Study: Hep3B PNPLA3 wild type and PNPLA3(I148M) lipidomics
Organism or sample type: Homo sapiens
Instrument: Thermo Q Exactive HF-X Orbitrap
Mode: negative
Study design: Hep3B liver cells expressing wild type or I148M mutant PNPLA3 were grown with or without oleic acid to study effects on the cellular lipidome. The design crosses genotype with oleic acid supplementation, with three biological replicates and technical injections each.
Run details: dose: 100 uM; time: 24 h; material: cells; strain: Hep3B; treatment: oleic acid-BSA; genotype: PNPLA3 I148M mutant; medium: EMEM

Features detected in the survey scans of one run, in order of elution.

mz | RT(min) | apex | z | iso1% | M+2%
1513.9326 | 18.82 | 1.2e5 | 1 | 96 | 53
1495.9610 | 18.82 | 8.8e4 | 1 | 69 | -
834.7563 | 18.82 | 8.3e4 | 1 | 52 | -
214.4030 | 18.84 | 4.9e4 | - | - | -
757.6465 | 18.84 | 4.0e4 | - | - | -
595.5675 | 18.85 | 5.1e4 | - | - | -
712.4828 | 18.85 | 4.9e4 | - | - | -
859.5888 | 18.87 | 2.2e5 | - | - | -
551.5409 | 18.87 | 2.1e5 | - | - | -
856.6801 | 18.87 | 5.6e4 | - | - | -
1539.9480 | 18.88 | 1.0e5 | 1 | 95 | 49
473.2825 | 18.88 | 8.4e4 | - | - | -
462.3226 | 18.88 | 4.4e4 | - | - | -
716.6162 | 18.88 | 4.2e4 | - | - | -
841.6268 | 18.88 | 3.8e4 | - | - | -
1471.9613 | 18.90 | 3.3e5 | 1 | 96 | -
724.4869 | 18.90 | 1.4e5 | 2 | 65 | -
1607.9363 | 18.90 | 7.4e4 | 1 | 85 | -
1385.9482 | 18.91 | 8.1e4 | 1 | 87 | 49
735.5817 | 18.93 | 2.4e5 | - | - | -
552.5443 | 18.93 | 8.7e4 | 1 | 20 | -
1487.9312 | 18.93 | 4.0e4 | - | - | -
860.5918 | 18.94 | 1.4e5 | 1 | 41 | -
839.6188 | 18.94 | 6.5e4 | - | - | -
629.4431 | 18.94 | 5.6e4 | - | - | -
724.6844 | 18.94 | 5.4e4 | 1 | 52 | -
725.4907 | 18.94 | 5.3e4 | - | - | -
727.5997 | 18.94 | 4.7e4 | - | - | -
1433.9447 | 18.96 | 4.2e4 | 1 | 106 | -
694.6732 | 18.96 | 3.7e4 | - | - | -
967.8454 | 18.97 | 4.2e4 | - | - | -
1411.9640 | 18.98 | 2.3e5 | 1 | 81 | 43
1476.9975 | 19.03 | 3.0e5 | - | - | -
1437.9805 | 19.04 | 2.7e5 | 1 | 96 | 48
1499.9888 | 19.06 | 5.5e4 | - | - | -
1459.9619 | 19.06 | 4.7e4 | 1 | 107 | 100
1395.9305 | 19.09 | 4.0e4 | 1 | 67 | -
820.7422 | 19.10 | 5.4e4 | 1 | 70 | -
1373.9481 | 19.12 | 1.2e5 | 1 | 83 | 41
846.7559 | 19.12 | 7.2e4 | 1 | 69 | -
1463.9948 | 19.12 | 5.2e4 | 1 | 77 | -
848.7714 | 19.13 | 3.3e5 | 1 | 60 | 15
1421.9466 | 19.13 | 1.4e5 | 1 | 87 | -
1489.9343 | 19.13 | 5.3e4 | 1 | 72 | -
541.4832 | 19.15 | 9.3e4 | - | - | -
916.7571 | 19.15 | 6.2e4 | 1 | 51 | -
713.4908 | 19.16 | 7.0e4 | - | - | -
712.4869 | 19.18 | 1.1e5 | 2 | 97 | -
699.9808 | 19.18 | 4.0e4 | - | - | -
584.5329 | 19.19 | 1.2e5 | 1 | 25 | -
229.9055 | 19.19 | 5.6e4 | - | - | -
297.1622 | 19.19 | 4.2e4 | - | - | -
565.5564 | 19.21 | 2.4e5 | 1 | 37 | -
528.4698 | 19.21 | 1.6e5 | - | - | -
1515.9484 | 19.21 | 1.3e5 | 1 | 81 | 48
1583.9361 | 19.21 | 7.0e4 | 1 | 103 | 46
650.6540 | 19.21 | 4.5e4 | - | - | -
1651.9230 | 19.21 | 4.1e4 | - | - | -
482.3357 | 19.21 | 4.0e4 | - | - | -
577.5567 | 19.21 | 3.9e4 | - | - | -
513.4513 | 19.22 | 1.0e5 | 1 | 40 | -
294.1793 | 19.22 | 7.6e4 | - | - | -
221.1543 | 19.22 | 5.6e4 | - | - | -
499.4354 | 19.23 | 2.7e5 | - | - | -
556.5013 | 19.23 | 1.4e5 | - | - | -
485.4197 | 19.23 | 9.0e4 | - | - | -
455.4106 | 19.23 | 5.9e4 | - | - | -
725.4951 | 19.26 | 1.4e5 | 2 | 94 | -
715.6129 | 19.26 | 9.0e4 | - | - | -
457.3882 | 19.26 | 5.9e4 | - | - | -
486.4228 | 19.26 | 4.8e4 | - | - | -
659.4540 | 19.26 | 3.9e4 | - | - | -
225.0072 | 19.26 | 3.9e4 | - | - | -
1535.9459 | 19.26 | 3.7e4 | 1 | 123 | -
621.4751 | 19.26 | 3.6e4 | - | - | -
579.5721 | 19.28 | 1.8e5 | 1 | 48 | -
708.6878 | 19.28 | 1.4e5 | 1 | 33 | -
1609.9506 | 19.28 | 1.0e5 | 1 | 78 | 36
569.5142 | 19.28 | 7.9e4 | - | - | -
1677.9366 | 19.28 | 6.6e4 | 1 | 61 | -
862.6854 | 19.28 | 5.2e4 | - | - | -
1541.9646 | 19.30 | 1.6e5 | 1 | 78 | 36
1295.1282 | 19.30 | 4.5e4 | - | - | -
303.9135 | 19.31 | 3.7e4 | - | - | -
555.4983 | 19.32 | 3.5e5 | - | - | -
239.1287 | 19.32 | 4.2e4 | - | - | -
248.9725 | 19.34 | 3.5e5 | - | - | -
249.0356 | 19.34 | 7.3e4 | - | - | -
738.5830 | 19.34 | 5.2e4 | - | - | -
398.3721 | 19.34 | 3.9e4 | - | - | -
1413.9790 | 19.35 | 1.5e5 | 1 | 80 | 36
761.6042 | 19.37 | 3.9e4 | - | - | -
248.8853 | 19.39 | 1.1e5 | - | - | -
612.5642 | 19.39 | 7.7e4 | - | - | -
510.8811 | 19.39 | 5.6e4 | - | - | -
744.5977 | 19.39 | 5.4e4 | - | - | -
1479.0128 | 19.40 | 2.2e5 | - | - | -
383.3530 | 19.40 | 4.3e4 | - | - | -
1439.9951 | 19.41 | 2.7e5 | 1 | 82 | 38
1502.0037 | 19.41 | 5.1e4 | 1 | 57 | -
947.7342 | 19.41 | 4.8e4 | - | - | -
623.5987 | 19.41 | 4.8e4 | - | - | -
650.8679 | 19.41 | 4.2e4 | - | - | -
572.9239 | 19.41 | 3.9e4 | - | - | -
249.0308 | 19.43 | 1.4e5 | - | - | -
468.8965 | 19.43 | 9.0e4 | - | - | -
848.7718 | 19.43 | 5.7e4 | - | - | -
1461.9757 | 19.43 | 5.6e4 | 1 | 115 | -
624.8682 | 19.43 | 4.5e4 | - | - | -
504.9363 | 19.44 | 1.4e5 | - | - | -
521.9131 | 19.44 | 1.3e5 | 1 | 32 | -
536.8838 | 19.44 | 1.0e5 | - | - | -
582.8802 | 19.44 | 6.8e4 | - | - | -
604.8719 | 19.44 | 4.8e4 | - | - | -
748.6185 | 19.44 | 4.4e4 | - | - | -
529.4718 | 19.44 | 3.9e4 | - | - | -
229.9370 | 19.44 | 3.7e4 | - | - | -
248.8915 | 19.46 | 9.8e4 | - | - | -
1466.0119 | 19.46 | 6.9e4 | - | - | -
368.8893 | 19.46 | 3.9e4 | - | - | -
249.0277 | 19.47 | 4.6e4 | - | - | -
578.8688 | 19.47 | 4.0e4 | - | - | -
248.9314 | 19.47 | 3.7e4 | - | - | -
1592.3752 | 19.50 | 6.4e4 | 1 | 93 | 73
1467.0140 | 19.50 | 5.8e4 | - | - | -
500.4386 | 19.52 | 1.0e5 | - | - | -
651.6296 | 19.52 | 4.5e4 | - | - | -
975.9080 | 19.52 | 4.2e4 | - | - | -
777.6335 | 19.52 | 3.8e4 | - | - | -
995.8764 | 19.53 | 1.7e5 | 1 | 81 | -
481.3323 | 19.53 | 9.5e4 | - | - | -
713.4950 | 19.53 | 8.4e4 | 1 | 47 | -
761.6044 | 19.53 | 3.8e4 | - | - | -
769.5707 | 19.53 | 3.7e4 | - | - | -
1375.9621 | 19.55 | 5.1e4 | 1 | 85 | -
625.5772 | 19.55 | 4.3e4 | - | - | -
213.9104 | 19.55 | 4.2e4 | - | - | -
583.5300 | 19.56 | 2.6e5 | - | - | -
1517.9640 | 19.56 | 9.2e4 | 1 | 89 | 51
1491.9513 | 19.56 | 3.8e4 | - | - | -
1449.9769 | 19.58 | 3.3e5 | 1 | 80 | -
713.9966 | 19.58 | 8.1e4 | 2 | 48 | -
214.4000 | 19.58 | 7.1e4 | - | - | -
1585.9499 | 19.58 | 6.2e4 | 1 | 87 | 40
597.5458 | 19.58 | 5.2e4 | - | - | -
723.6859 | 19.58 | 3.8e4 | - | - | -
1294.1242 | 19.58 | 3.8e4 | - | - | -
611.5616 | 19.59 | 1.8e5 | - | - | -
639.5928 | 19.59 | 1.1e5 | - | - | -
299.9189 | 19.61 | 3.4e5 | 1 | 14 | -
695.6549 | 19.61 | 5.0e4 | - | - | -
726.5023 | 19.62 | 1.0e5 | 2 | 104 | -
1611.9652 | 19.62 | 8.3e4 | 1 | 60 | -
236.1051 | 19.62 | 7.2e4 | - | - | -
1679.9535 | 19.62 | 4.1e4 | 1 | 87 | -
290.8655 | 19.62 | 3.8e4 | - | - | -
1543.9800 | 19.64 | 1.2e5 | 1 | 90 | 48
570.5171 | 19.64 | 3.9e4 | - | - | -
691.6972 | 19.65 | 5.0e4 | - | - | -
280.8983 | 19.65 | 4.1e4 | - | - | -
229.1079 | 19.67 | 3.7e4 | - | - | -
848.7709 | 19.68 | 1.6e5 | 1 | 82 | -
248.9926 | 19.68 | 6.7e4 | - | - | -
1013.8261 | 19.68 | 5.3e4 | - | - | -
229.1441 | 19.68 | 3.7e4 | - | - | -
300.9019 | 19.69 | 5.2e4 | - | - | -
532.9422 | 19.69 | 4.6e4 | - | - | -
226.9714 | 19.69 | 3.8e4 | - | - | -
443.0619 | 19.69 | 3.7e4 | - | - | -
248.9275 | 19.71 | 4.4e4 | - | - | -
260.9160 | 19.71 | 4.3e4 | - | - | -
212.9987 | 19.71 | 3.9e4 | - | - | -
1480.0238 | 19.72 | 2.1e5 | 1 | 70 | 38
248.9693 | 19.72 | 1.0e5 | - | - | -
214.3965 | 19.72 | 9.3e4 | - | - | -
330.0358 | 19.72 | 4.4e4 | - | - | -
269.2121 | 19.72 | 4.3e4 | - | - | -
396.8910 | 19.72 | 4.1e4 | - | - | -
372.9016 | 19.74 | 4.5e4 | - | - | -
530.8671 | 19.74 | 4.0e4 | - | - | -
342.0530 | 19.74 | 3.9e4 | - | - | -
439.8884 | 19.74 | 3.7e4 | - | - | -
232.9143 | 19.74 | 3.6e4 | - | - | -
378.9183 | 19.75 | 3.4e5 | 1 | 9 | -
306.9190 | 19.75 | 1.8e5 | - | - | -
204.9699 | 19.75 | 1.8e5 | - | - | -
334.9971 | 19.75 | 1.6e5 | - | - | -
468.8964 | 19.75 | 1.0e5 | - | - | -
594.5912 | 19.75 | 9.7e4 | 1 | 28 | -
1415.9936 | 19.75 | 6.4e4 | 1 | 105 | 50
297.0589 | 19.75 | 5.4e4 | - | - | -
368.8893 | 19.75 | 5.4e4 | - | - | -
303.9134 | 19.75 | 5.1e4 | - | - | -
401.0826 | 19.75 | 4.3e4 | - | - | -
302.8311 | 19.75 | 4.1e4 | - | - | -
462.8798 | 19.75 | 4.0e4 | - | - | -
1442.0104 | 19.77 | 1.8e5 | 1 | 94 | 45
949.7497 | 19.77 | 9.4e4 | 1 | 86 | -
330.9933 | 19.77 | 5.9e4 | - | - | -
430.9285 | 19.77 | 5.8e4 | - | - | -
